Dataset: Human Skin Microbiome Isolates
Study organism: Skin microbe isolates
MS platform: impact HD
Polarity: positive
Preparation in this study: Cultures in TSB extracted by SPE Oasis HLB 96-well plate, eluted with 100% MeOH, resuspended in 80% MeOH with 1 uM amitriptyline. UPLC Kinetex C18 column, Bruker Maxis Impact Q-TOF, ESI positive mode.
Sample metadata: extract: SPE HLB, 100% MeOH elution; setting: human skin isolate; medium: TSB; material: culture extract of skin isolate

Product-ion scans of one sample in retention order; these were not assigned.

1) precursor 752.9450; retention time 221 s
(751.4376, 55)
(638.3479, 40)
(555.2670, 39)
(459.2568, 31)
(362.1890, 30)
(361.1864, 224)
(360.1836, 1000)
(264.1292, 49)
(263.1257, 315)
(229.1386, 23)
(211.1272, 31)
(197.1107, 35)
(195.0948, 26)
(189.0679, 33)
(183.1295, 31)
(169.1134, 23)
(126.0298, 27)
(70.0315, 34)

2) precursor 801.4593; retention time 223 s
(799.4871, 103)
(681.9252, 115)
(681.4186, 116)
(607.3079, 177)
(551.2902, 114)
(550.2867, 315)
(438.2006, 267)
(437.1982, 1000)
(410.2057, 130)
(409.2023, 551)
(343.2327, 176)
(342.2298, 721)
(338.1256, 485)
(211.1272, 327)
(197.1101, 182)
(183.1295, 295)
(169.1130, 592)
(70.0316, 109)

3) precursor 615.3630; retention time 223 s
(584.3239, 383)
(583.3209, 818)
(455.2598, 831)
(427.2652, 326)
(343.1783, 320)
(342.1733, 994)
(245.1151, 362)
(227.0862, 544)
(226.1030, 297)
(217.1164, 328)
(211.1274, 361)
(195.0940, 353)
(183.1299, 560)
(169.1137, 327)
(120.0546, 622)
(116.0440, 1000)
(86.0659, 443)
(70.0316, 433)

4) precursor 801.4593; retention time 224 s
(681.9216, 161)
(681.4179, 147)
(607.3079, 191)
(551.2888, 130)
(550.2856, 349)
(438.2018, 242)
(437.1986, 1000)
(410.2051, 139)
(409.2032, 649)
(343.2325, 158)
(342.2299, 758)
(338.1254, 491)
(211.1270, 412)
(197.1107, 220)
(189.0688, 144)
(183.1300, 430)
(169.1131, 753)
(70.0316, 145)

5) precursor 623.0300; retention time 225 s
(623.0321, 1000)
(558.0144, 293)
(541.0077, 84)
(540.0040, 934)
(477.9865, 371)
(475.9891, 216)
(457.9786, 60)
(455.9825, 176)
(415.9673, 129)
(413.9693, 128)
(393.9641, 205)
(353.9476, 45)
(351.9500, 66)
(331.9449, 85)
(289.9316, 63)
(269.9242, 46)
(189.0682, 58)

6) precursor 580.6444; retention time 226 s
(500.9529, 197)
(500.2858, 296)
(433.8767, 156)
(424.2072, 431)
(338.1263, 215)
(231.1534, 636)
(213.0698, 242)
(197.1104, 223)
(195.0586, 269)
(183.1314, 162)
(169.1132, 1000)
(167.0609, 253)
(118.0599, 338)
(86.0658, 702)
(72.0477, 197)
(70.0320, 504)

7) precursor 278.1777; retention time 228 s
(278.1776, 391)
(234.1203, 123)
(233.1171, 820)
(218.0926, 671)
(205.0833, 579)
(204.0753, 317)
(203.0677, 287)
(193.0819, 157)
(192.0724, 240)
(191.0669, 1000)
(179.0652, 379)
(178.0580, 259)
(155.0636, 403)
(129.0446, 230)
(117.0435, 647)
(115.0276, 114)
(105.0418, 585)
(91.0243, 434)

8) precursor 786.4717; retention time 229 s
(671.8914, 176)
(615.3456, 223)
(614.8453, 193)
(566.8175, 235)
(566.3180, 294)
(552.3185, 195)
(478.2611, 384)
(442.3055, 171)
(441.3025, 668)
(421.2390, 339)
(393.2408, 359)
(324.2179, 299)
(280.1530, 199)
(231.1548, 1000)
(211.1269, 553)
(183.1298, 547)
(86.0656, 373)
(70.0318, 156)

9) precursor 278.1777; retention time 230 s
(278.1773, 395)
(234.1202, 125)
(233.1169, 762)
(218.0923, 656)
(205.0831, 541)
(204.0749, 300)
(203.0676, 291)
(193.0818, 161)
(192.0720, 227)
(191.0668, 1000)
(179.0653, 360)
(178.0578, 286)
(155.0633, 391)
(129.0448, 221)
(117.0434, 647)
(115.0275, 126)
(105.0418, 533)
(91.0243, 487)

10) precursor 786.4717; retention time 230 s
(783.3908, 289)
(566.8234, 249)
(566.3154, 296)
(478.2570, 451)
(441.3002, 700)
(421.2376, 356)
(393.2438, 289)
(360.1867, 406)
(324.2165, 302)
(263.1234, 541)
(231.1544, 1000)
(229.1386, 586)
(227.0865, 269)
(211.1268, 561)
(189.0687, 862)
(183.1290, 502)
(120.0551, 273)
(86.0657, 678)

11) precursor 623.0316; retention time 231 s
(623.0319, 1000)
(558.0146, 354)
(541.0034, 89)
(540.0040, 999)
(477.9853, 391)
(475.9894, 216)
(455.9824, 182)
(415.9659, 117)
(413.9709, 121)
(393.9635, 213)
(351.9510, 86)
(331.9447, 102)
(301.1189, 78)
(289.9305, 60)
(273.1214, 177)
(211.1264, 78)
(189.0684, 84)
(183.1297, 91)

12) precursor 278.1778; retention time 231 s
(278.1772, 303)
(251.0684, 233)
(233.1170, 652)
(218.0926, 656)
(205.0829, 523)
(204.0751, 346)
(203.0679, 350)
(193.0823, 185)
(192.0723, 262)
(191.0664, 1000)
(179.0651, 380)
(178.0579, 288)
(155.0628, 342)
(129.0452, 216)
(117.0434, 644)
(115.0268, 118)
(105.0419, 682)
(91.0244, 520)

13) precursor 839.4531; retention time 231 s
(809.4241, 106)
(608.3480, 150)
(607.3438, 436)
(584.3253, 175)
(583.3237, 539)
(509.2769, 262)
(508.2734, 1000)
(490.2377, 98)
(489.2344, 301)
(480.2775, 200)
(410.2055, 166)
(409.2020, 784)
(381.2051, 282)
(340.1789, 133)
(310.1296, 163)
(263.1291, 147)
(227.0863, 241)
(169.1127, 219)

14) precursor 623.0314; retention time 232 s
(623.0324, 1000)
(558.0146, 307)
(541.0073, 92)
(540.0038, 984)
(477.9863, 350)
(475.9905, 186)
(457.9772, 57)
(455.9841, 186)
(415.9662, 127)
(413.9709, 136)
(393.9634, 208)
(351.9514, 66)
(331.9446, 101)
(329.9481, 42)
(289.9315, 63)
(229.1391, 42)
(189.0681, 80)

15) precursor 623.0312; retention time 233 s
(623.0316, 1000)
(558.0151, 302)
(541.0082, 89)
(540.0046, 894)
(477.9854, 336)
(475.9890, 191)
(457.9798, 49)
(455.9834, 158)
(415.9665, 118)
(413.9705, 121)
(395.9612, 44)
(393.9648, 168)
(373.9571, 44)
(353.9457, 47)
(351.9515, 69)
(331.9440, 85)
(289.9326, 48)
(189.0682, 77)

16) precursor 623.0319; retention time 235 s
(623.0316, 1000)
(558.0146, 282)
(541.0071, 99)
(540.0038, 903)
(477.9860, 315)
(475.9898, 185)
(457.9792, 60)
(455.9825, 177)
(415.9675, 132)
(413.9714, 124)
(395.9599, 44)
(393.9645, 199)
(373.9579, 52)
(353.9474, 41)
(351.9503, 57)
(331.9434, 105)
(290.9149, 43)
(289.9317, 57)

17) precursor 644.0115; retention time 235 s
(644.0106, 458)
(380.1522, 519)
(284.0983, 210)
(283.0965, 1000)
(280.1324, 273)
(263.1255, 233)
(255.0983, 935)
(229.1390, 207)
(227.1013, 249)
(189.0691, 205)
(183.1298, 198)
(169.1123, 149)
(136.0513, 114)
(129.0787, 144)
(120.0546, 166)
(86.0653, 180)
(84.0487, 158)
(70.0316, 241)

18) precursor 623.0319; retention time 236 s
(623.0315, 982)
(558.0154, 282)
(541.0081, 89)
(540.0034, 1000)
(477.9857, 374)
(475.9907, 199)
(457.9778, 67)
(455.9826, 177)
(415.9659, 124)
(413.9711, 130)
(395.9614, 45)
(393.9640, 218)
(373.9559, 58)
(353.9462, 55)
(351.9508, 84)
(331.9439, 135)
(290.9160, 47)
(289.9313, 77)

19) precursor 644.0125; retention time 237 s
(644.0096, 420)
(380.1513, 253)
(284.0987, 148)
(283.0960, 739)
(263.1243, 174)
(255.0993, 1000)
(229.1388, 470)
(227.0983, 170)
(226.1031, 145)
(211.1283, 179)
(189.0687, 196)
(183.1287, 208)
(171.0552, 164)
(169.1116, 149)
(155.0627, 153)
(120.0543, 232)
(86.0656, 184)
(70.0322, 240)

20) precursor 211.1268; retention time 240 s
(211.1266, 563)
(193.0577, 833)
(192.0480, 77)
(185.0536, 92)
(183.1304, 341)
(170.0588, 135)
(169.0549, 1000)
(168.0475, 119)
(167.0402, 170)
(154.0518, 779)
(153.0434, 73)
(140.0247, 79)
(138.1034, 332)
(115.0292, 83)
(114.0644, 269)
(98.0315, 675)
(86.0649, 138)
(70.0315, 385)

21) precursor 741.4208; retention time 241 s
(606.3300, 41)
(494.2443, 93)
(493.2407, 249)
(466.2483, 31)
(465.2464, 103)
(382.1595, 29)
(381.1567, 226)
(380.1539, 945)
(284.0992, 159)
(283.0960, 1000)
(263.1260, 24)
(256.1025, 75)
(255.0993, 447)
(231.1537, 47)
(227.1013, 117)
(211.1268, 34)
(183.1295, 41)
(86.0658, 36)

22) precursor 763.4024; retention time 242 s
(763.4032, 1000)
(761.4377, 63)
(746.3973, 53)
(745.3906, 107)
(665.3372, 41)
(664.3320, 127)
(646.3226, 67)
(618.3271, 60)
(533.2383, 29)
(464.2887, 52)
(463.2859, 190)
(380.1518, 31)
(364.2144, 43)
(263.1278, 29)
(244.1158, 96)
(189.0676, 62)
(183.1321, 28)
(86.0661, 38)

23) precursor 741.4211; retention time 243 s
(494.2466, 85)
(493.2406, 206)
(465.2433, 85)
(381.1540, 175)
(380.1532, 1000)
(284.1011, 111)
(283.0955, 924)
(263.1252, 125)
(256.1014, 139)
(255.0994, 519)
(231.1523, 97)
(229.1388, 119)
(227.0996, 74)
(189.0672, 105)
(183.1298, 73)
(171.0561, 81)
(120.0564, 111)
(86.0659, 113)

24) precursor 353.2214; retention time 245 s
(353.2203, 1000)
(351.2069, 135)
(335.2099, 114)
(260.1630, 74)
(259.1546, 180)
(255.1077, 101)
(254.1036, 403)
(235.1550, 66)
(209.0959, 59)
(208.0946, 472)
(203.0924, 160)
(193.0780, 170)
(181.0833, 65)
(166.9593, 59)
(148.9869, 59)
(130.9764, 127)
(117.0325, 135)
(72.0485, 58)

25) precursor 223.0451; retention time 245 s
(214.9680, 116)
(209.9940, 195)
(208.9934, 1000)
(208.0142, 170)
(207.0140, 554)
(190.9822, 371)
(179.0413, 129)
(169.0133, 146)
(167.9727, 243)
(148.9924, 165)
(130.9799, 212)
(98.9499, 105)
(86.9464, 104)

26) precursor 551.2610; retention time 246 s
(549.3733, 150)
(549.3071, 40)
(548.3632, 58)
(309.1315, 86)
(308.1284, 266)
(296.0906, 65)
(281.1342, 188)
(280.1325, 1000)
(263.1246, 71)
(244.1153, 69)
(229.1411, 104)
(213.0482, 51)
(211.1266, 56)
(183.1296, 74)
(147.0544, 65)
(136.0523, 61)
(129.0781, 81)
(70.0316, 65)

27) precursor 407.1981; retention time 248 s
(407.1971, 1000)
(405.2572, 13)
(405.2117, 13)
(387.1896, 7)
(369.1921, 8)
(352.1347, 26)
(351.1340, 114)
(350.1241, 9)
(308.1152, 16)
(263.0677, 12)
(244.0275, 14)
(226.1398, 8)
(205.0183, 9)
(170.0375, 8)
(120.0548, 17)
(115.0592, 7)
(110.0462, 12)
(84.0129, 8)

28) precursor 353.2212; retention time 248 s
(353.2193, 1000)
(351.2073, 356)
(259.1179, 64)
(223.0311, 97)
(185.1107, 142)
(167.0061, 62)
(148.9909, 54)
(130.9786, 160)
(98.0316, 61)

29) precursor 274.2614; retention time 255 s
(274.2618, 1000)
(257.2509, 24)
(256.2497, 206)
(230.2374, 29)
(223.0371, 13)
(212.2171, 13)
(148.9911, 22)
(112.9638, 13)
(106.0577, 128)
(102.0629, 30)
(88.0454, 84)

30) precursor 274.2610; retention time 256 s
(274.2608, 1000)
(257.2507, 44)
(256.2481, 187)
(191.0672, 44)
(130.9780, 42)
(106.0578, 87)
(105.0498, 50)
(88.0464, 52)

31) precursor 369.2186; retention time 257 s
(351.2095, 100)
(295.1407, 81)
(273.1262, 88)
(222.1029, 117)
(221.1005, 869)
(220.1181, 95)
(208.0936, 77)
(203.0876, 384)
(193.1029, 253)
(176.0952, 164)
(175.0921, 1000)
(165.0319, 107)
(161.0732, 190)
(160.0642, 133)
(157.0774, 84)
(148.9889, 126)
(120.0531, 112)
(84.9981, 328)

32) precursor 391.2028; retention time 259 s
(391.2033, 1000)
(389.2123, 323)
(373.1693, 49)
(240.0071, 23)
(223.0310, 27)
(209.0435, 27)
(197.1107, 35)
(187.0081, 46)
(171.0428, 27)
(167.0027, 40)
(161.0747, 23)
(148.9974, 22)
(130.9799, 57)
(119.0586, 34)
(105.0414, 22)

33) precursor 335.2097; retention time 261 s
(335.2100, 1000)
(333.1935, 255)
(333.1565, 52)
(220.1181, 319)
(174.1051, 155)
(165.0721, 55)
(150.9847, 93)
(130.9778, 79)
(91.0248, 92)
(84.0506, 59)

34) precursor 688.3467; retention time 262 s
(573.2813, 48)
(461.1944, 59)
(460.1933, 203)
(364.1379, 166)
(363.1366, 451)
(336.1431, 215)
(335.1413, 1000)
(327.2027, 48)
(326.1963, 154)
(268.0580, 245)
(213.1321, 53)
(212.1283, 89)
(211.1269, 562)
(184.1333, 53)
(183.1294, 481)
(120.0547, 70)
(116.0436, 107)
(70.0319, 109)

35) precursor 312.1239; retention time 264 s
(312.1249, 31)
(298.0340, 27)
(295.0499, 60)
(267.1183, 66)
(266.1155, 516)
(248.1038, 158)
(214.0504, 23)
(213.0483, 269)
(205.0197, 21)
(196.0362, 21)
(195.0350, 57)
(194.0541, 24)
(186.0549, 135)
(185.0514, 1000)
(181.0549, 56)
(168.0429, 80)
(167.0392, 589)
(140.0260, 46)

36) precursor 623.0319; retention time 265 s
(623.0319, 976)
(558.0145, 341)
(541.0074, 98)
(540.0043, 1000)
(477.9853, 403)
(475.9892, 236)
(457.9786, 61)
(455.9826, 170)
(415.9669, 129)
(413.9698, 144)
(395.9610, 43)
(393.9643, 235)
(353.9470, 42)
(351.9524, 69)
(331.9440, 129)
(309.9421, 41)
(291.9265, 44)
(289.9316, 74)

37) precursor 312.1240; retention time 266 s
(295.0492, 63)
(267.1193, 50)
(266.1161, 677)
(256.2496, 34)
(249.1093, 35)
(248.1056, 141)
(223.0319, 34)
(214.0525, 33)
(213.0484, 373)
(205.0210, 63)
(195.0349, 40)
(194.0542, 37)
(186.0568, 109)
(185.0515, 1000)
(181.0541, 73)
(168.0453, 41)
(167.0393, 622)
(130.9763, 51)

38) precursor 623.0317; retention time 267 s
(623.0308, 963)
(621.4176, 43)
(558.0152, 301)
(541.0063, 89)
(540.0038, 1000)
(477.9848, 357)
(475.9890, 221)
(457.9793, 71)
(455.9828, 190)
(415.9669, 120)
(413.9702, 140)
(395.9589, 44)
(393.9637, 222)
(351.9518, 86)
(331.9445, 106)
(289.9305, 62)
(287.9352, 42)
(269.9243, 43)

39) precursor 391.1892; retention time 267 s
(391.1868, 1000)
(389.2111, 35)
(376.1823, 62)
(375.1870, 238)
(374.1834, 696)
(360.1646, 72)
(359.1584, 324)
(336.1252, 43)
(335.1237, 175)
(318.1188, 77)
(303.0942, 26)
(227.0565, 76)
(212.0665, 37)
(211.0614, 263)
(195.0645, 19)
(165.0690, 27)
(154.9935, 33)
(147.0570, 23)

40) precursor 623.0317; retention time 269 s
(623.0309, 954)
(558.0148, 295)
(541.0075, 93)
(540.0031, 1000)
(477.9841, 355)
(475.9891, 210)
(457.9782, 69)
(455.9827, 168)
(415.9667, 121)
(413.9706, 126)
(393.9643, 214)
(353.9477, 43)
(351.9501, 70)
(333.9386, 43)
(331.9441, 127)
(290.9164, 43)
(289.9313, 73)
(269.9221, 47)

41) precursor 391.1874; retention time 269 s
(391.1869, 1000)
(389.2132, 34)
(376.1844, 63)
(375.1868, 220)
(374.1828, 775)
(360.1620, 110)
(359.1589, 401)
(336.1240, 35)
(335.1228, 200)
(318.1184, 90)
(303.0918, 32)
(227.0578, 79)
(212.0647, 41)
(211.0612, 257)
(195.0636, 42)
(181.0478, 31)
(154.9940, 44)
(152.9772, 29)

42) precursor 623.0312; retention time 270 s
(623.0321, 1000)
(558.0148, 284)
(541.0064, 93)
(540.0044, 963)
(478.9875, 45)
(477.9862, 352)
(475.9902, 191)
(457.9797, 55)
(455.9837, 164)
(415.9674, 125)
(413.9713, 114)
(393.9639, 198)
(353.9474, 47)
(351.9516, 70)
(331.9444, 95)
(289.9318, 43)

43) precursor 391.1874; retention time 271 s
(389.2167, 245)
(376.1772, 98)
(375.1836, 229)
(374.1837, 1000)
(360.1610, 140)
(359.1589, 649)
(336.1248, 187)
(335.1219, 286)
(318.1167, 117)
(303.0939, 155)
(227.0527, 97)
(225.0912, 70)
(211.0605, 508)
(179.0316, 81)
(167.0026, 114)
(152.0561, 76)
(138.9949, 74)
(130.9788, 124)

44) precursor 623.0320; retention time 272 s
(623.0316, 1000)
(558.0154, 282)
(541.0063, 94)
(540.0041, 913)
(478.9839, 47)
(477.9846, 335)
(475.9904, 177)
(457.9797, 57)
(455.9831, 177)
(415.9670, 133)
(413.9711, 108)
(393.9637, 171)
(353.9481, 42)
(351.9521, 77)
(331.9456, 80)
(329.9482, 40)
(289.9311, 50)

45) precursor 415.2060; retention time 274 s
(136.0600, 15)
(135.0563, 132)
(133.0406, 28)
(120.0631, 93)
(119.0593, 1000)
(117.0434, 29)
(107.0576, 111)
(105.0431, 18)
(104.0336, 11)
(103.0259, 11)
(91.0233, 43)

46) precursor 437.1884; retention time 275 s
(437.1880, 1000)
(421.1830, 7)
(417.1831, 7)
(416.1896, 29)
(415.1854, 119)
(399.1727, 24)
(398.1769, 137)
(397.1739, 569)
(375.1976, 10)
(358.1876, 7)
(303.1087, 19)

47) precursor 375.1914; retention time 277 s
(375.1914, 1000)
(360.1884, 62)
(359.1914, 246)
(358.1880, 913)
(345.1646, 32)
(344.1671, 150)
(343.1639, 589)
(320.1288, 27)
(319.1263, 111)
(302.1221, 66)
(287.0976, 27)
(212.0652, 29)
(211.0618, 174)
(195.0648, 44)
(179.0327, 72)
(154.9937, 45)
(138.9974, 21)
(126.9958, 20)

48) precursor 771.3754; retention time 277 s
(417.1895, 14)
(416.1893, 58)
(415.1854, 201)
(400.1776, 12)
(399.1747, 67)
(398.1776, 248)
(397.1742, 1000)

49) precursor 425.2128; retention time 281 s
(294.1114, 51)
(281.1347, 29)
(280.1325, 118)
(267.1190, 194)
(266.1153, 1000)
(249.1060, 23)
(248.1044, 117)
(214.0523, 18)
(213.0480, 132)
(195.0366, 34)
(186.0552, 21)
(185.0520, 199)
(168.0427, 16)
(167.0390, 80)
(167.0019, 19)
(148.9888, 76)
(131.9817, 16)
(130.9769, 76)

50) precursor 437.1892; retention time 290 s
(437.1886, 583)
(435.2739, 48)
(308.1325, 65)
(303.1103, 92)
(281.1399, 89)
(280.1307, 1000)
(262.1201, 88)
(213.0484, 193)
(212.0667, 78)
(195.0338, 46)
(187.0086, 76)
(185.0524, 123)
(171.0452, 82)
(167.0406, 73)
(140.0438, 88)
(130.9767, 63)
(129.0808, 38)
(84.0505, 40)

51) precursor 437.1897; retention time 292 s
(437.1904, 1000)
(308.1337, 55)
(303.1085, 96)
(281.1374, 147)
(280.1323, 992)
(223.0371, 63)
(213.0485, 253)
(211.1272, 55)
(209.0618, 54)
(185.0531, 125)
(171.0416, 92)
(140.0452, 136)
(130.9763, 66)
(110.0451, 58)

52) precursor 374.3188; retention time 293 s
(374.3196, 34)
(359.1940, 23)
(358.1890, 65)
(344.1670, 26)
(343.1693, 34)
(256.2201, 193)
(255.2176, 1000)
(223.0330, 39)
(179.0307, 24)
(167.0029, 42)
(148.9907, 49)
(130.9766, 105)
(112.9674, 24)
(109.0739, 25)
(98.9471, 34)
(95.0564, 19)

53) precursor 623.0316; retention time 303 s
(623.0317, 979)
(558.0155, 281)
(541.0047, 125)
(540.0038, 1000)
(477.9855, 390)
(475.9899, 228)
(457.9786, 76)
(455.9823, 199)
(415.9670, 126)
(413.9702, 128)
(393.9639, 261)
(373.9578, 47)
(353.9476, 54)
(351.9510, 72)
(331.9442, 126)
(329.9480, 49)
(289.9313, 61)
(269.9239, 48)

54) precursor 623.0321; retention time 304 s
(623.0311, 946)
(558.0157, 334)
(541.0068, 102)
(540.0043, 1000)
(478.9850, 45)
(477.9851, 381)
(475.9895, 224)
(457.9774, 73)
(455.9839, 201)
(415.9668, 138)
(413.9711, 153)
(393.9644, 242)
(373.9563, 53)
(351.9513, 108)
(331.9433, 109)
(289.9320, 79)
(287.9357, 42)
(269.9229, 49)

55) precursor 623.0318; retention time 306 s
(623.0318, 1000)
(558.0146, 339)
(541.0084, 111)
(540.0042, 992)
(477.9856, 364)
(475.9903, 200)
(457.9783, 68)
(455.9834, 207)
(415.9671, 148)
(413.9706, 147)
(393.9633, 208)
(373.9561, 49)
(351.9516, 89)
(331.9447, 111)
(329.9487, 44)
(291.9291, 42)
(289.9319, 66)
(287.9352, 43)

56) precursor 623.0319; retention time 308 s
(623.0319, 905)
(558.0156, 321)
(541.0074, 105)
(540.0042, 1000)
(477.9856, 389)
(475.9900, 222)
(457.9796, 63)
(455.9828, 209)
(415.9667, 148)
(413.9723, 139)
(393.9642, 227)
(351.9515, 93)
(333.9421, 55)
(331.9444, 124)
(290.9167, 48)
(289.9320, 73)
(269.9245, 52)
(125.9666, 45)

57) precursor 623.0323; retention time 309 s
(623.0321, 965)
(558.0162, 306)
(541.0052, 92)
(540.0040, 1000)
(477.9861, 353)
(475.9893, 236)
(457.9781, 65)
(455.9834, 195)
(415.9664, 162)
(413.9694, 165)
(395.9613, 46)
(393.9642, 249)
(373.9575, 52)
(351.9514, 78)
(333.9396, 49)
(331.9442, 131)
(289.9312, 78)
(269.9239, 46)

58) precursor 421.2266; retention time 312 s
(421.2254, 1000)
(419.3100, 46)
(419.2650, 65)
(419.1764, 342)
(322.1376, 193)
(321.1353, 536)
(247.0542, 47)
(221.0386, 297)
(203.0280, 124)
(167.0035, 102)
(148.9893, 214)
(146.9597, 383)
(130.9770, 270)
(125.9662, 59)
(112.9655, 92)

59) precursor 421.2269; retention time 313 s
(421.2288, 1000)
(419.1796, 325)
(331.9454, 74)
(322.1362, 104)
(321.1351, 712)
(221.0382, 415)
(203.0273, 185)
(167.0029, 143)
(164.9730, 116)
(148.9889, 340)
(146.9592, 496)
(141.0629, 106)
(130.9780, 228)
(114.1010, 58)
(112.9639, 110)

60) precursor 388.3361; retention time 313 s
(388.3393, 108)
(284.2546, 238)
(283.2512, 1000)
(225.0275, 50)
(150.0911, 60)
(148.9929, 50)
(133.0776, 97)
(132.0765, 546)
(130.9760, 205)
(105.0056, 63)
(96.0502, 58)
(88.0439, 61)

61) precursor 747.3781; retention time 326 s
(747.3759, 1000)
(730.3773, 17)
(692.3304, 15)
(691.3114, 19)
(584.2552, 22)
(579.5249, 17)
(568.2763, 16)
(537.3021, 27)
(536.2927, 22)
(534.2766, 18)
(518.2811, 20)
(517.2751, 13)
(489.2789, 17)
(372.1673, 17)
(315.0948, 18)
(211.0594, 37)
(196.0717, 20)
(195.0654, 30)

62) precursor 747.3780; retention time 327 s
(747.3760, 1000)
(732.3785, 13)
(731.3740, 14)
(730.3714, 19)
(691.3110, 29)
(584.2547, 20)
(569.2845, 16)
(568.2845, 30)
(537.3018, 31)
(534.2795, 13)
(518.2843, 17)
(517.2662, 12)
(489.2761, 14)
(437.1878, 11)
(371.1649, 10)
(211.0641, 40)
(195.0650, 39)
(138.9966, 14)

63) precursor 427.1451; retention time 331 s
(427.1424, 1000)
(324.3165, 177)
(310.2739, 339)
(309.2675, 642)
(171.0414, 337)
(148.9906, 146)

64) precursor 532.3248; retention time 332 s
(532.3266, 185)
(408.3408, 56)
(312.2895, 174)
(311.2834, 1000)
(171.0422, 60)
(102.0629, 82)

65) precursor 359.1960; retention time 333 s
(343.1634, 95)
(196.0688, 94)
(195.0650, 1000)
(193.0499, 82)
(180.0417, 45)
(179.0289, 56)
(167.0678, 70)
(167.0306, 40)
(163.0846, 82)
(162.0830, 201)
(161.0742, 182)
(153.0136, 338)
(147.0560, 41)
(140.9942, 48)
(138.9977, 625)
(133.0770, 139)
(119.0602, 41)
(105.0415, 53)

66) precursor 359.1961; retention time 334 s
(343.1628, 71)
(247.0634, 65)
(196.0692, 126)
(195.0653, 1000)
(193.0500, 132)
(180.0407, 115)
(177.0519, 100)
(167.0686, 96)
(163.0871, 64)
(162.0834, 331)
(161.0754, 108)
(154.0188, 81)
(153.0137, 366)
(147.0534, 81)
(140.0019, 89)
(138.9976, 828)
(133.0782, 111)
(119.0594, 72)

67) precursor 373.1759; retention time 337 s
(373.1760, 368)
(209.0446, 83)
(196.0697, 114)
(195.0657, 1000)
(193.0511, 93)
(181.0484, 122)
(179.0866, 114)
(178.0802, 160)
(177.0709, 132)
(167.0304, 85)
(162.0817, 253)
(161.0741, 225)
(160.0687, 83)
(153.0145, 354)
(149.0733, 250)
(147.0574, 94)
(138.9968, 608)
(133.0765, 138)

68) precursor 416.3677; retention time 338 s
(416.3682, 213)
(373.1784, 44)
(313.2859, 27)
(312.2865, 279)
(311.2836, 1000)
(297.2708, 51)
(283.2505, 53)
(195.0643, 30)
(150.0897, 101)
(133.0806, 114)
(132.0773, 806)
(119.0586, 28)
(114.0637, 69)
(95.0555, 25)
(88.0475, 44)

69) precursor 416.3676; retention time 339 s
(416.3654, 296)
(313.2891, 55)
(312.2877, 306)
(311.2837, 974)
(297.2641, 41)
(195.0652, 41)
(150.0890, 101)
(133.0790, 77)
(132.0772, 1000)
(119.0588, 67)
(114.0659, 122)
(95.0553, 38)
(88.0447, 80)

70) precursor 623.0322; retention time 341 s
(623.0316, 996)
(558.0150, 274)
(541.0071, 103)
(540.0044, 1000)
(477.9861, 341)
(475.9901, 197)
(457.9783, 46)
(455.9842, 160)
(415.9671, 129)
(413.9714, 141)
(393.9634, 196)
(353.9450, 41)
(351.9516, 64)
(331.9435, 102)
(289.9315, 66)

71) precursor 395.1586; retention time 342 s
(395.1594, 1000)

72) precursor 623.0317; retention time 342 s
(623.0314, 1000)
(620.4418, 42)
(558.0145, 314)
(541.0067, 97)
(540.0037, 971)
(477.9849, 326)
(475.9885, 196)
(457.9787, 54)
(455.9834, 188)
(415.9662, 133)
(413.9712, 126)
(393.9641, 168)
(353.9469, 43)
(351.9505, 81)
(331.9438, 91)
(289.9336, 49)

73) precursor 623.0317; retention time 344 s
(623.0317, 1000)
(558.0151, 307)
(541.0070, 92)
(540.0035, 906)
(477.9858, 348)
(475.9894, 191)
(457.9787, 60)
(455.9828, 174)
(415.9666, 122)
(413.9703, 123)
(393.9633, 190)
(373.9560, 46)
(353.9473, 48)
(351.9514, 69)
(331.9439, 116)
(329.9501, 43)
(289.9315, 66)

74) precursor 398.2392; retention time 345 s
(398.2374, 1000)
(396.1557, 49)
(340.3511, 49)
